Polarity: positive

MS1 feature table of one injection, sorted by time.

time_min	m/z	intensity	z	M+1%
0.34	206.888	7.7e3	-	-
0.34	124.922	6.8e3	-	-
0.34	342.865	5.1e3	-	-
0.34	970.735	4.5e3	-	-
0.34	371.032	4.5e3	-	-
0.34	355.059	4.4e3	-	-
0.34	920.756	4.2e3	-	-
0.34	616.812	3.9e3	-	-
0.34	996.753	3.8e3	-	-
0.34	548.828	3.5e3	-	-
0.34	412.850	3.3e3	-	-
0.34	860.763	3.2e3	-	-
0.34	321.936	1.3e4	-	-
0.34	135.977	7.3e3	-	-
0.34	120.003	5.9e3	-	-
0.34	165.987	5.3e3	-	-
0.34	708.816	5.0e3	-	-
0.34	640.829	4.9e3	-	-
0.34	724.786	3.3e3	-	-
0.34	306.980	3.3e3	-	-
0.34	624.852	2.9e3	-	-
0.34	556.863	2.7e3	-	-
0.35	201.935	1.3e4	-	-
0.35	223.947	1.0e4	-	-
0.35	150.014	7.0e3	-	-
0.35	177.026	4.4e3	-	-
0.35	180.003	3.8e3	-	-
0.35	239.921	2.3e3	-	-
0.35	206.055	1.4e4	-	-
0.35	316.984	1.2e4	-	-
0.35	164.929	1.0e4	-	-
0.35	169.058	9.7e3	-	-
0.35	156.077	7.4e3	-	-
0.35	151.048	7.3e3	-	-
0.35	263.015	6.9e3	-	-
0.35	180.904	6.6e3	-	-
0.35	164.030	5.6e3	-	-
0.35	338.048	5.2e3	-	-
0.35	112.896	4.4e3	-	-
0.35	110.071	4.2e3	-	-
0.35	187.958	2.3e3	-	-
0.35	245.955	2.2e3	-	-
0.35	196.877	2.2e3	-	-
0.36	361.002	1.1e4	1	20
0.36	152.032	8.8e3	-	-
0.36	339.021	8.2e3	1	21
0.36	229.982	6.9e3	-	-
0.36	305.003	6.4e3	-	-
0.36	289.942	6.2e3	-	-
0.36	265.023	5.1e3	-	-
0.36	333.965	4.1e3	-	-
0.36	349.939	2.3e3	-	-
0.36	381.081	1.3e4	-	-
0.36	283.020	1.2e4	-	-
0.36	84.044	6.6e3	-	-
0.36	159.077	3.8e3	-	-
0.36	102.054	2.8e3	-	-
0.36	410.066	2.5e3	-	-
0.36	320.977	2.1e3	-	-
0.37	324.048	6.4e3	-	-
0.37	382.074	3.2e3	-	-
0.37	223.020	3.1e3	-	-
0.37	314.963	2.1e3	-	-
0.37	140.068	1.0e4	-	-
0.37	114.065	7.1e3	-	-
0.37	112.999	6.0e3	-	-
0.37	156.043	5.1e3	-	-
0.37	284.054	3.5e3	-	-
0.37	281.020	3.4e3	-	-
0.37	129.066	3.4e3	-	-
0.37	392.057	2.0e3	-	-
0.38	227.223	9.8e3	-	-
0.38	90.055	9.6e3	-	-
0.38	274.093	8.8e3	-	-
0.38	244.082	7.1e3	-	-
0.38	471.062	6.7e3	-	-
0.38	136.048	6.3e3	-	-
0.38	354.079	4.8e3	-	-
0.38	215.224	4.3e3	-	-
0.38	487.033	3.8e3	-	-
0.38	138.055	3.5e3	-	-
0.38	171.151	3.3e3	-	-
0.38	527.399	3.0e3	-	-
0.38	493.045	2.9e3	-	-
0.38	154.059	2.8e3	-	-
0.38	647.120	2.6e3	-	-
0.38	601.094	2.5e3	-	-
0.38	579.104	2.3e3	-	-
0.38	233.027	2.1e3	-	-
0.38	244.078	9.1e3	-	-
0.38	450.161	8.4e3	-	-
0.38	298.053	4.2e3	-	-
0.38	747.177	4.1e3	1	23
0.38	335.099	3.1e3	-	-
0.38	369.252	2.8e3	-	-
0.38	568.189	2.8e3	-	-
0.38	348.070	2.6e3	-	-
0.38	200.025	2.3e3	-	-
0.38	509.011	2.0e3	-	-
0.39	166.085	1.1e4	-	-
0.39	705.191	1.0e4	1	25
0.39	283.165	8.5e3	-	-
0.39	182.057	5.4e3	-	-
0.39	264.118	2.1e3	-	-
0.39	741.159	2.0e3	-	-
0.40	277.103	6.3e3	-	-
0.40	851.274	5.6e3	1	36
0.40	178.086	4.1e3	-	-
0.40	176.125	3.9e3	-	-
0.40	353.093	3.6e3	2	30
0.40	299.086	2.9e3	-	-
0.40	212.092	2.7e3	-	-
0.40	100.111	2.1e3	-	-
0.40	192.159	1.4e4	1	9
0.40	174.149	2.5e3	-	-
0.40	193.005	2.3e3	-	-
0.40	185.024	2.1e3	-	-
0.40	179.026	2.0e3	-	-
0.41	172.135	4.8e3	-	-
0.41	177.028	3.4e3	-	-
0.41	193.930	2.4e3	-	-
0.41	195.970	8.0e3	-	-
0.41	136.931	6.5e3	-	-
0.41	124.087	4.4e3	-	-
0.41	174.954	2.4e3	-	-
0.42	172.957	6.5e3	-	-
0.42	247.170	5.6e3	-	-
0.42	131.930	4.5e3	-	-
0.42	115.957	3.9e3	-	-
0.42	159.016	2.4e3	-	-
0.42	156.985	2.2e3	-	-
0.42	204.997	5.2e3	-	-
0.42	202.038	3.7e3	-	-
0.43	118.086	5.8e3	1	9
0.43	185.116	4.5e3	-	-
0.43	161.981	2.1e3	-	-
0.43	245.917	3.8e3	-	-
0.44	203.224	4.7e3	-	-
0.44	129.138	2.2e3	-	-
0.44	176.555	2.0e3	-	-
0.44	298.046	4.0e3	-	-
0.44	112.007	2.9e3	-	-
0.45	111.010	2.3e3	-	-
0.45	266.888	2.1e3	-	-
0.46	223.005	2.4e3	-	-
0.46	156.042	5.9e3	-	-
0.46	218.983	4.8e3	-	-
0.47	195.968	9.4e3	-	-
0.48	307.913	2.1e3	-	-
0.48	263.928	4.2e3	-	-
0.48	232.013	2.8e3	-	-
0.49	247.949	2.1e3	-	-
0.49	167.013	6.6e3	-	-
0.49	279.910	2.5e3	-	-
0.50	273.955	1.2e4	-	-
0.50	255.945	7.0e3	-	-
0.50	123.040	6.6e3	-	-
0.50	290.945	4.7e3	-	-
0.50	232.927	3.4e3	-	-
0.50	184.004	2.5e3	-	-
0.50	239.966	2.3e3	-	-
0.50	272.936	2.2e3	-	-
0.51	257.979	5.9e3	-	-
0.51	130.017	3.1e3	-	-
0.51	289.926	3.0e3	-	-
0.51	274.965	2.2e3	-	-
0.51	171.993	2.1e3	-	-
0.51	145.000	3.8e3	-	-
0.51	159.027	3.4e3	-	-
0.52	160.988	8.7e3	-	-
0.52	258.133	4.2e3	-	-
0.52	112.978	3.6e3	-	-
0.52	173.002	2.7e3	-	-
0.52	200.996	2.2e3	-	-
0.52	77.038	9.3e3	-	-
0.52	100.111	7.1e3	-	-
0.52	151.035	6.0e3	-	-
0.53	160.134	9.7e3	1	9
0.53	136.061	4.4e3	-	-
0.53	277.103	4.0e3	-	-
0.53	182.985	3.5e3	-	-
0.53	146.029	3.4e3	-	-
0.53	258.944	8.6e3	-	-
0.53	317.979	4.7e3	-	-
0.54	266.073	1.2e4	-	-
0.54	186.111	4.9e3	-	-
0.54	515.147	4.6e3	2	45
0.55	247.057	1.3e4	-	-
0.55	112.050	5.5e3	-	-
0.55	346.034	3.5e3	-	-
0.55	368.989	2.9e3	-	-
0.55	324.060	2.8e3	-	-
0.55	265.023	1.2e4	-	-
0.55	226.958	8.8e3	-	-
0.55	353.011	7.8e3	-	-
0.55	193.003	7.8e3	-	-
0.55	192.159	6.0e3	-	-
0.55	414.982	4.6e3	-	-
0.55	231.082	4.3e3	1	23
0.55	300.036	4.1e3	-	-
